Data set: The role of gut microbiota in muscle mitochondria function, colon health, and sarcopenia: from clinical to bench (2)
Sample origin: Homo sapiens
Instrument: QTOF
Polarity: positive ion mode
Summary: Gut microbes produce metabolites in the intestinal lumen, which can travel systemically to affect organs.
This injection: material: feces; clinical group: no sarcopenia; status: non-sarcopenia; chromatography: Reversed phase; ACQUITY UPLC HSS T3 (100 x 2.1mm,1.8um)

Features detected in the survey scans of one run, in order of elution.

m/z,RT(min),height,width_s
144.048,2.48,6.3e2,3
268.166,2.48,5.2e2,2
259.115,2.48,4.9e2,2
231.120,2.48,3.4e2,2
321.155,2.48,3.4e2,2
237.111,2.48,2.7e2,2
459.146,2.49,8.1e2,5
241.106,2.49,4.6e2,33
293.150,2.49,3.7e2,3
198.112,2.50,5.5e2,2
192.138,2.50,5.3e2,3
94.041,2.50,3.3e2,5
311.160,2.50,3.3e2,8
238.106,2.50,3.2e2,2
85.065,2.50,3.2e2,7
158.938,2.50,3.0e2,5
186.149,2.51,5.5e2,2
466.160,2.51,5.3e2,4
107.967,2.51,4.0e2,17
323.196,2.51,3.4e2,2
178.134,2.52,4.1e2,3
279.170,2.52,3.8e2,3
127.075,2.53,5.7e2,62
95.086,2.53,3.1e2,4
143.019,2.53,2.4e2,4
196.095,2.53,5.1e2,2
292.155,2.54,6.3e2,3
272.233,2.54,4.8e2,2
286.143,2.54,4.7e2,4
266.139,2.55,4.8e2,3
150.128,2.55,3.4e2,3
239.127,2.55,3.4e2,3
93.070,2.55,3.3e2,14
183.101,2.56,6.5e2,17
455.213,2.56,4.8e2,5
265.156,2.56,3.8e2,2
264.159,2.56,3.4e2,2
126.999,2.56,2.9e2,5
116.070,2.56,2.7e2,5
228.123,2.57,7.1e2,2
267.133,2.57,5.2e2,10
239.089,2.57,4.9e2,51
314.207,2.57,4.7e2,3
190.049,2.57,4.7e2,5
214.120,2.57,2.7e2,3
313.155,2.58,4.2e2,3
223.096,2.58,3.2e2,3
265.153,2.58,4.7e2,3
278.137,2.58,3.4e2,4
306.181,2.59,4.4e2,3
326.036,2.59,3.6e2,2
128.951,2.59,3.0e2,3
176.033,2.59,2.8e2,2
362.124,2.60,3.7e2,2
215.090,2.60,3.2e2,4
91.055,2.60,2.8e2,5
245.186,2.61,4.8e2,2
167.071,2.61,3.1e2,4
314.181,2.62,7.3e2,2
267.128,2.63,4.0e2,4
125.060,2.63,2.8e2,3
137.060,2.63,4.2e2,36
295.116,2.63,2.8e2,8
181.086,2.64,4.3e2,23
94.041,2.64,3.3e2,18
279.169,2.64,3.0e2,2
199.095,2.65,5.8e2,49
61.527,2.65,3.9e2,4
236.091,2.65,3.3e2,2
141.005,2.65,3.1e2,9
214.108,2.66,8.0e2,4
320.196,2.66,7.6e2,5
293.150,2.66,6.0e2,3
182.082,2.66,4.5e2,2
200.023,2.66,3.8e2,5
421.168,2.67,5.7e2,3
87.045,2.68,4.1e2,50
91.015,2.68,3.0e2,11
81.034,2.68,6.0e2,76
130.065,2.68,4.0e2,9
156.977,2.68,3.7e2,14
338.967,2.68,3.0e2,12
95.049,2.69,8.7e2,63
221.103,2.69,7.9e2,4
325.175,2.69,6.5e2,4
232.095,2.69,5.4e2,2
85.065,2.69,3.1e2,3
259.937,2.69,2.6e2,3
331.222,2.70,6.1e2,3
107.049,2.70,5.7e2,3
86.061,2.70,4.6e2,2
307.200,2.70,3.6e2,5
215.088,2.70,2.5e2,2
309.155,2.71,5.6e2,2
197.126,2.72,8.5e2,4
251.089,2.72,5.4e2,36
223.142,2.72,4.8e2,2
74.932,2.72,2.6e2,3
288.123,2.73,5.9e2,3
257.186,2.73,5.8e2,7
260.103,2.74,6.1e2,2
111.081,2.74,4.2e2,21
215.084,2.74,4.0e2,4
300.095,2.74,3.6e2,2
271.116,2.74,3.2e2,2
120.081,2.75,5.3e2,5
155.107,2.75,4.4e2,52
69.516,2.75,2.9e2,2
153.979,2.75,2.9e2,2
195.101,2.77,9.0e2,31
188.072,2.77,4.3e2,3
141.091,2.78,6.5e2,28
193.085,2.78,6.3e2,53
245.186,2.78,6.3e2,4
269.140,2.78,4.2e2,3
315.134,2.78,3.4e2,3
85.029,2.78,3.1e2,2
107.086,2.78,2.7e2,5
222.076,2.78,3.5e2,2
263.139,2.78,3.2e2,5
180.102,2.78,3.1e2,4
211.134,2.78,2.8e2,5
126.999,2.78,2.7e2,5
91.055,2.78,2.5e2,9
156.102,2.79,6.7e2,19
209.079,2.79,6.3e2,19
111.044,2.79,4.2e2,31
131.112,2.79,3.1e2,4
56.966,2.79,2.8e2,5
349.153,2.80,7.3e2,3
197.118,2.80,6.5e2,26
237.111,2.80,5.4e2,19
136.062,2.82,6.7e2,3
335.170,2.82,3.8e2,2
74.932,2.83,3.1e2,6
238.071,2.84,6.0e2,4
136.923,2.84,3.7e2,34
254.139,2.84,3.4e2,2
259.938,2.84,2.8e2,5
221.068,2.85,7.1e2,3
239.137,2.85,6.6e2,6
233.128,2.85,6.4e2,3
363.161,2.86,6.9e2,2
358.206,2.86,6.2e2,2
255.121,2.86,4.7e2,50
295.116,2.86,3.4e2,3
197.080,2.87,3.1e2,5
126.999,2.87,2.8e2,11
188.070,2.87,6.7e2,4
307.174,2.87,5.2e2,3
212.092,2.87,4.7e2,2
262.982,2.88,4.1e2,33
292.165,2.89,7.3e2,4
210.077,2.89,4.8e2,2
126.022,2.89,3.1e2,9
338.967,2.90,3.4e2,7
296.135,2.92,5.7e2,2
171.102,2.92,5.4e2,49
291.171,2.92,4.9e2,5
256.116,2.92,4.3e2,2
337.186,2.92,3.8e2,2
77.039,2.92,2.8e2,10
234.133,2.93,8.1e2,3
130.065,2.93,5.5e2,24
268.154,2.93,5.4e2,2
251.130,2.93,4.9e2,6
79.055,2.93,4.7e2,37
207.149,2.93,4.1e2,3
217.098,2.93,3.7e2,3
191.154,2.93,3.0e2,4
188.107,2.94,6.4e2,5
263.139,2.94,3.9e2,4
206.154,2.94,3.7e2,2
215.084,2.95,3.6e2,3
174.964,2.95,2.6e2,4
295.164,2.96,5.9e2,3
266.175,2.97,7.9e2,3
331.222,2.97,6.5e2,3
253.105,2.97,6.9e2,56
164.996,2.97,4.5e2,2
240.984,2.97,3.8e2,3
213.112,2.98,7.7e2,51
185.117,2.98,5.8e2,10
158.979,2.98,4.8e2,2
85.065,2.98,3.4e2,8
233.092,2.98,2.9e2,3
271.116,2.98,2.8e2,7
314.196,2.99,7.2e2,8
245.186,2.99,5.9e2,3
97.065,2.99,4.5e2,54
149.096,2.99,3.5e2,4
107.086,2.99,3.3e2,10
273.180,3.00,8.9e2,3
174.112,3.00,8.8e2,5
196.095,3.00,6.1e2,3
123.081,3.00,4.2e2,22
111.984,3.00,2.7e2,4
296.186,3.01,6.1e2,6
279.170,3.01,5.6e2,6
235.095,3.01,3.4e2,13
